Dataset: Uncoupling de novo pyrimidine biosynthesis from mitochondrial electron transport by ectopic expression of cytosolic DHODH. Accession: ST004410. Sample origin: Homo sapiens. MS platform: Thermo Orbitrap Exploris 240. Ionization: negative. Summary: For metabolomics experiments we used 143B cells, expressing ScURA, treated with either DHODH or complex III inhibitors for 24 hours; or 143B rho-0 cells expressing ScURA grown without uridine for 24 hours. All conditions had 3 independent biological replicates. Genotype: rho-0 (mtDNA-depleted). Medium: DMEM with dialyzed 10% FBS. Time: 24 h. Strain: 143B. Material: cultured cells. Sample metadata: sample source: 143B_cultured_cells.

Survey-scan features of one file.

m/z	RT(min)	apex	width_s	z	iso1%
130.087	4.02	2.1e6	7	-	-
129.039	4.02	2.0e6	21	1	16
60.994	4.05	3.9e6	7	-	-
61.988	4.07	4.1e6	9	-	-
128.035	4.08	3.8e7	21	-	-
217.083	4.08	5.8e6	14	1	10
279.060	4.08	2.9e6	24	1	12
89.024	4.08	2.5e6	5	-	-
60.993	4.11	4.1e8	3	1	2
130.087	4.19	5.7e6	19	1	7
60.993	4.25	4.2e8	5	-	-
62.997	4.25	5.2e6	5	-	-
60.993	4.32	4.2e8	5	-	-
60.993	4.41	4.2e8	5	-	-
60.993	4.46	4.1e8	6	1	2
146.046	4.47	1.4e6	22	-	-
60.993	4.49	4.2e8	4	1	2
60.993	4.50	4.1e8	5	-	-
60.993	4.53	4.2e8	7	-	-
130.087	4.57	5.2e6	13	-	-
62.997	4.60	5.6e6	25	-	-
60.993	4.61	4.3e8	5	-	-
130.087	4.64	3.8e6	8	-	-
60.993	4.67	4.1e8	7	1	2
157.025	4.67	2.0e6	6	-	-
61.997	4.77	6.7e6	3	-	-
62.997	4.77	5.8e6	25	-	-
60.993	4.85	4.2e8	6	-	-
60.993	4.88	4.2e8	4	-	-
113.036	4.92	4.6e6	8	-	-
60.993	4.97	4.2e8	4	-	-
113.036	4.99	5.0e6	7	1	5
337.040	4.99	3.2e6	22	-	-
60.993	5.00	4.3e8	4	1	2
157.025	5.00	2.5e7	23	-	-
315.058	5.00	6.1e6	21	1	13
60.993	5.03	4.2e8	4	1	2
256.951	5.05	1.7e6	5	-	-
113.036	5.08	4.5e6	5	-	-
60.993	5.10	4.3e8	6	-	-
158.029	5.10	1.5e6	24	-	-
113.036	5.13	4.2e6	8	-	-
203.083	5.16	3.0e6	16	1	13
60.993	5.19	4.4e8	4	1	2
60.993	5.24	4.3e8	11	1	2
60.993	5.36	4.1e8	4	1	2
60.993	5.38	4.2e8	3	-	-
166.054	5.42	2.4e6	89	-	-
60.993	5.44	4.3e8	7	1	1
94.981	5.45	1.4e6	73	-	-
60.993	5.47	4.2e8	4	1	2
61.997	5.50	6.4e6	4	-	-
60.993	5.55	4.3e8	7	-	-
101.061	5.56	1.7e6	116	-	-
60.993	5.59	4.3e8	4	-	-
61.988	5.59	3.2e6	53	-	-
116.072	5.59	2.9e6	9	1	7
124.122	5.61	2.1e6	7	-	-
60.993	5.62	4.2e8	6	-	-
124.122	5.66	2.2e6	7	1	9
60.993	5.67	4.1e8	5	1	2
60.993	5.75	4.2e8	9	1	2
166.054	5.76	2.2e6	21	-	-
62.997	5.80	5.6e6	8	-	-
60.993	5.84	4.2e8	5	-	-
62.997	5.86	5.0e6	26	-	-
60.993	5.87	4.2e8	4	-	-
60.993	5.90	4.1e8	4	-	-
96.970	5.90	2.1e6	5	-	-
197.808	5.92	2.8e6	4	-	-
114.056	5.93	2.8e6	9	1	8
60.993	5.97	3.9e8	8	-	-
60.993	5.98	3.9e8	7	-	-
98.967	6.03	2.6e6	7	-	-
237.124	6.03	1.6e6	20	-	-
135.030	6.04	1.3e6	29	-	-
60.993	6.06	3.4e8	4	1	0
96.970	6.07	7.1e6	10	-	-
180.067	6.12	1.7e6	5	-	-
197.808	6.14	2.5e6	4	-	-
195.811	6.14	1.7e6	8	-	-
60.993	6.17	3.0e8	3	-	-
96.970	6.18	1.1e7	7	-	-
92.928	6.18	2.3e6	7	-	-
60.993	6.20	3.0e8	6	-	-
60.994	6.23	4.5e6	7	-	-
92.928	6.23	2.2e6	8	-	-
246.057	6.24	2.9e6	24	1	12
217.030	6.24	2.0e6	5	-	-
94.925	6.24	1.5e6	8	-	-
60.993	6.28	2.9e8	10	1	1
96.970	6.29	1.5e7	6	-	-
180.067	6.29	6.0e6	17	1	11
94.925	6.31	1.4e6	15	-	-
215.033	6.32	9.9e6	9	1	8
197.808	6.34	2.4e6	6	-	-
89.024	6.34	1.9e6	18	-	-
60.993	6.37	2.4e8	7	-	-
174.957	6.37	1.2e6	24	-	-
60.993	6.40	2.2e8	4	-	-
197.808	6.43	6.5e6	4	-	-
134.895	6.43	5.7e6	4	-	-
136.892	6.43	1.8e6	6	-	-
89.024	6.46	1.9e6	10	-	-
62.997	6.48	2.3e6	11	-	-
61.997	6.54	3.2e6	4	-	-
96.970	6.57	1.8e7	17	-	-
60.993	6.59	2.1e8	13	-	-
98.967	6.62	7.2e6	6	-	-
245.043	6.62	4.7e6	8	1	5
60.993	6.65	2.2e6	26	-	-
112.986	6.68	5.3e6	12	1	4
96.970	6.69	2.0e7	8	1	1
60.993	6.71	2.8e8	7	-	-
89.024	6.73	2.8e6	26	-	-
92.928	6.73	2.2e6	5	-	-
289.070	6.73	1.2e6	5	-	-
217.048	6.74	2.1e7	6	1	6
181.072	6.74	2.3e6	8	1	11
61.988	6.74	2.0e6	16	-	-
60.993	6.77	4.0e8	4	-	-
284.268	6.77	2.0e6	53	1	11
60.993	6.79	3.9e8	6	-	-
60.993	6.84	4.2e8	8	1	0
195.051	6.88	5.6e6	6	-	-
309.102	6.88	2.7e6	10	-	-
166.054	6.88	1.2e6	47	-	-
308.099	6.93	2.3e7	10	-	-
617.205	6.93	1.5e6	8	1	33
60.993	6.96	4.3e8	6	-	-
215.033	6.98	3.5e6	4	-	-
62.997	7.01	5.1e6	24	-	-
101.061	7.02	1.5e6	34	-	-
215.033	7.04	7.6e6	5	1	7
60.993	7.05	4.2e8	4	-	-
118.051	7.05	1.2e7	5	-	-
60.993	7.08	4.1e8	4	-	-
61.988	7.10	2.7e6	20	-	-
259.091	7.10	1.2e6	9	-	-
61.997	7.13	6.9e6	4	-	-
375.153	7.13	1.3e6	10	1	17
298.114	7.15	1.2e7	14	1	11
94.981	7.18	1.3e6	32	-	-
60.993	7.19	4.3e8	8	-	-
60.994	7.22	1.0e7	4	-	-
195.051	7.24	3.2e6	5	-	-
318.096	7.25	1.3e7	11	1	11
171.006	7.25	1.1e7	12	1	4
62.997	7.25	5.6e6	12	-	-
197.022	7.25	2.1e6	9	-	-
428.109	7.25	1.4e6	10	1	16
256.096	7.27	2.8e6	12	-	-
60.993	7.29	4.3e8	4	-	-
60.993	7.30	4.1e8	4	-	-
88.040	7.30	1.4e6	5	-	-
60.993	7.32	4.1e8	4	-	-
195.051	7.32	6.3e6	6	1	9
60.993	7.35	4.1e8	4	-	-
61.988	7.35	2.7e6	12	-	-
60.993	7.38	4.2e8	4	-	-
88.040	7.38	2.7e6	8	1	7
145.062	7.39	1.6e6	4	-	-
217.030	7.41	2.4e6	4	-	-
325.125	7.47	4.3e6	8	1	11
664.118	7.47	1.2e6	10	1	31
188.056	7.50	3.5e6	6	-	-
313.113	7.55	3.9e6	10	1	11
346.055	7.56	4.1e6	9	-	-
291.131	7.56	1.7e6	9	-	-
127.051	7.56	1.6e6	9	-	-
145.062	7.58	6.3e7	10	1	6
94.981	7.58	2.1e6	21	-	-
60.993	7.60	4.3e8	5	-	-
540.053	7.61	2.2e6	10	1	17
808.171	7.61	2.0e6	8	1	25
662.102	7.63	7.5e6	11	1	24
328.058	7.63	1.7e6	27	-	-
60.993	7.67	4.4e8	5	1	2
94.981	7.67	4.3e6	12	-	-
218.067	7.67	2.6e6	9	1	10
60.993	7.69	4.4e8	7	1	2
304.061	7.69	1.9e6	12	-	-
306.076	7.70	1.3e8	15	1	11
101.061	7.70	1.3e6	33	-	-
635.142	7.72	1.5e6	14	1	34
613.160	7.73	8.5e6	10	1	23
146.046	7.73	3.2e6	9	-	-
307.074	7.73	1.4e6	16	-	-
62.997	7.75	6.2e6	32	-	-
152.535	7.75	2.1e6	10	-	-
60.993	7.77	4.3e8	4	-	-
305.045	7.77	4.8e6	7	1	8
60.993	7.80	4.4e8	6	-	-
60.993	7.81	4.2e8	4	-	-
188.056	7.81	2.6e7	10	1	8
214.049	7.81	1.8e6	4	-	-
231.062	7.81	1.7e6	9	-	-
147.049	7.84	1.8e6	4	-	-
60.993	7.86	4.4e8	6	-	-
521.132	7.86	1.3e6	6	-	-
315.081	7.89	1.7e6	9	1	15
261.073	7.89	1.2e6	9	1	18
214.049	7.91	7.5e6	8	1	7
128.035	7.91	1.9e6	14	-	-
60.993	7.92	4.3e8	6	-	-
146.046	7.92	6.1e7	11	1	6
96.970	7.92	3.7e6	6	-	-
182.059	7.92	2.9e6	5	-	-
329.112	7.94	1.9e6	9	1	19
60.993	7.95	4.3e8	3	-	-
102.056	7.95	1.2e6	12	-	-
104.035	7.97	2.1e6	5	-	-
659.231	7.97	1.5e6	7	1	17
78.959	8.00	1.9e6	11	-	-
60.993	8.01	4.2e8	4	-	-
96.970	8.01	9.6e6	8	-	-
244.059	8.01	8.2e6	10	1	7
182.059	8.03	6.9e6	9	1	6
74.025	8.03	2.1e6	11	-	-
60.993	8.04	4.3e8	7	-	-
104.035	8.06	3.3e6	7	-	-
60.993	8.08	4.2e8	4	1	2
174.041	8.09	3.6e7	10	1	6
60.993	8.11	4.3e8	6	1	2
96.970	8.14	5.3e6	9	-	-
132.030	8.20	1.9e6	5	-	-
60.993	8.23	4.3e8	8	1	2
171.006	8.25	2.1e6	4	-	-
132.030	8.31	5.4e6	8	1	5
171.006	8.32	4.7e6	8	1	4
117.019	8.34	2.4e6	4	-	-
117.019	8.46	2.9e7	10	1	5
147.030	8.46	2.4e7	7	1	5
60.993	8.49	4.3e8	7	1	2
606.074	8.49	7.6e6	9	1	17
73.030	8.49	2.6e6	10	-	-
129.019	8.51	1.9e6	9	-	-
426.022	8.56	1.2e7	10	1	11
448.004	8.57	1.2e6	11	-	-
60.993	8.60	4.3e8	7	-	-
101.024	8.60	3.6e6	5	-	-
60.993	8.65	4.3e8	3	-	-
145.014	8.65	1.4e7	8	1	7
101.024	8.65	4.3e6	8	1	4
94.981	8.65	1.7e6	26	-	-
60.993	8.68	4.4e8	12	-	-
60.993	8.71	4.3e8	4	-	-
96.970	8.71	1.2e7	3	-	-
196.895	8.71	3.8e6	6	-	-
78.959	8.73	4.7e6	3	-	-
78.959	8.76	1.8e7	3	-	-
512.822	8.76	4.8e6	23	1	7
610.799	8.76	1.4e6	7	-	-
414.845	8.79	3.1e6	23	-	-
96.970	8.81	1.6e8	4	-	-
194.946	8.82	1.3e8	10	1	0
176.936	8.82	9.7e7	8	1	0
292.923	8.82	3.3e7	11	-	-
390.900	8.82	6.6e6	14	-	-
158.925	8.82	4.3e6	8	-	-
333.059	8.82	1.3e6	13	-	-
179.056	8.82	1.2e6	10	-	-
96.970	8.84	1.8e8	7	-	-
78.959	8.84	3.1e7	6	-	-
488.877	8.84	3.0e6	16	-	-
174.957	8.84	2.1e6	77	-	-
684.831	8.84	1.5e6	13	-	-
98.974	8.86	1.9e6	10	-	-
60.993	8.90	4.0e8	6	-	-
586.854	8.90	2.5e6	14	-	-
133.014	8.92	4.0e7	5	-	-
96.970	8.93	7.9e7	5	-	-
60.993	8.95	4.0e8	5	-	-
96.970	8.96	6.8e7	7	-	-
134.018	8.96	2.7e6	9	-	-
60.993	9.00	4.2e8	4	-	-
115.004	9.00	3.4e6	9	-	-
62.997	9.01	5.3e6	27	-	-
60.993	9.04	4.2e8	7	-	-
314.905	9.07	1.9e6	31	-	-
412.882	9.14	2.3e6	18	-	-
60.993	9.15	4.1e8	7	-	-
60.993	9.18	4.3e8	6	-	-
133.014	9.18	5.9e6	7	-	-
60.993	9.21	4.2e8	5	1	2
603.965	9.23	2.0e6	11	-	-
132.030	9.25	2.7e6	4	-	-
505.988	9.26	2.7e7	11	1	11
426.021	9.28	1.5e6	10	1	10
527.958	9.28	1.2e6	11	1	22
60.993	9.29	4.2e8	6	1	2
176.039	9.29	2.0e6	5	-	-
273.013	9.34	3.0e6	12	1	7
175.036	9.35	5.4e7	9	1	5
132.030	9.35	1.7e7	9	1	4
351.079	9.37	1.9e6	9	1	14
373.061	9.37	1.2e6	7	-	-
96.970	9.39	5.2e6	6	-	-
196.895	9.39	3.6e6	5	-	-
274.961	9.39	1.2e6	6	-	-
435.065	9.42	1.3e6	6	1	15
259.022	9.43	3.6e6	7	1	8
356.999	9.45	1.3e6	7	-	-
96.970	9.49	5.0e6	25	-	-
60.993	9.51	4.0e8	4	-	-
303.083	9.51	1.2e6	7	1	13
60.993	9.53	4.3e8	3	1	1
60.993	9.62	4.2e8	8	-	-
274.961	9.62	1.3e6	5	-	-
194.906	9.62	1.2e6	5	-	-
60.993	9.65	4.0e8	4	-	-
60.993	9.67	4.2e8	4	1	2
196.895	9.67	1.5e6	5	-	-
60.993	9.68	4.1e8	5	1	2
60.993	9.71	4.2e8	11	1	2
96.960	9.71	1.5e6	19	-	-
61.997	9.76	6.9e6	3	-	-
191.020	9.81	2.0e6	6	-	-
60.993	9.85	4.3e8	7	-	-
61.997	9.90	6.3e6	4	-	-
191.020	9.92	1.8e7	4	1	7
60.993	9.95	4.2e8	4	-	-
275.017	9.97	1.6e6	11	-	-
372.984	9.97	1.3e6	7	-	-
194.927	9.98	4.8e6	6	-	-
96.960	9.98	4.5e6	9	-	-
173.009	9.98	1.8e6	9	-	-
60.993	10.00	4.4e8	7	-	-
60.993	10.03	4.3e8	7	-	-
191.020	10.04	1.4e7	6	-	-
442.016	10.04	1.6e6	10	1	18
60.993	10.14	4.3e8	4	1	2
196.895	10.14	2.0e6	4	-	-
60.993	10.20	4.3e8	8	1	2
61.996	10.20	7.4e6	8	-	-
60.993	10.26	4.2e8	4	1	0
60.993	10.28	4.2e8	4	1	0
194.906	10.28	1.9e6	6	-	-
60.993	10.31	4.2e8	7	1	0
61.997	10.31	6.4e6	8	-	-
116.929	10.31	3.8e6	6	-	-
404.003	10.31	1.4e6	7	-	-
304.079	10.34	6.0e6	8	1	12
402.055	10.34	1.3e6	9	-	-
191.020	10.36	6.8e6	9	-	-
60.993	10.45	4.3e8	12	-	-
61.997	10.50	6.3e6	5	-	-
61.988	10.50	2.3e6	134	-	-
60.993	10.56	4.2e8	9	-	-
579.027	10.61	2.5e6	9	1	14
61.997	10.62	6.6e6	6	-	-
521.983	10.67	3.3e6	10	1	13
61.997	10.69	7.0e6	3	-	-
60.993	10.73	4.3e8	10	1	1
174.957	10.77	2.0e6	16	-	-
60.993	10.80	4.3e8	7	1	2
116.929	10.83	6.0e6	4	-	-
194.906	10.83	1.7e6	11	-	-
60.993	10.87	4.1e8	4	-	-
60.993	10.92	4.1e8	8	-	-
194.906	10.94	1.8e6	15	-	-
60.993	11.06	4.2e8	8	-	-
62.997	11.10	4.9e6	7	-	-
60.993	11.14	4.2e8	6	-	-
116.929	11.22	3.6e6	4	-	-
60.993	11.24	4.2e8	12	1	2
174.957	11.35	8.2e6	21	-	-
60.993	11.36	4.0e8	4	1	2
60.993	11.39	4.1e8	4	-	-
101.061	11.41	1.6e6	246	-	-
60.993	11.42	4.2e8	8	-	-
61.997	11.47	6.9e6	4	-	-
174.957	11.53	1.0e7	11	-	-
60.993	11.55	4.1e8	8	1	1
61.997	11.60	6.1e6	4	-	-
60.993	11.63	4.2e8	7	1	0
60.993	11.69	4.2e8	7	-	-
196.976	11.72	1.1e7	7	1	4
174.957	11.83	1.3e7	15	-	-
60.993	11.85	4.1e8	10	-	-
60.993	11.88	4.2e8	9	-	-
116.929	11.91	6.8e6	5	-	-
194.906	11.91	1.9e6	4	-	-
61.997	11.92	6.0e6	4	-	-
60.993	12.00	4.1e8	12	1	2
62.997	12.10	5.3e6	7	-	-
60.993	12.10	3.6e6	33	-	-
156.946	12.13	1.6e6	39	-	-
60.993	12.19	4.0e8	3	-	-
60.993	12.27	4.2e8	8	-	-
60.993	12.36	4.3e8	4	1	1
60.993	12.39	4.1e8	8	1	0
174.957	12.42	1.4e7	30	-	-
60.993	12.47	4.2e8	5	1	2
174.957	12.55	1.5e7	9	-	-
60.993	12.56	4.1e8	7	1	2
60.993	12.60	4.1e8	13	-	-
60.993	12.66	4.1e8	8	1	2
60.993	12.74	3.9e8	4	-	-
61.997	12.78	6.5e6	3	-	-
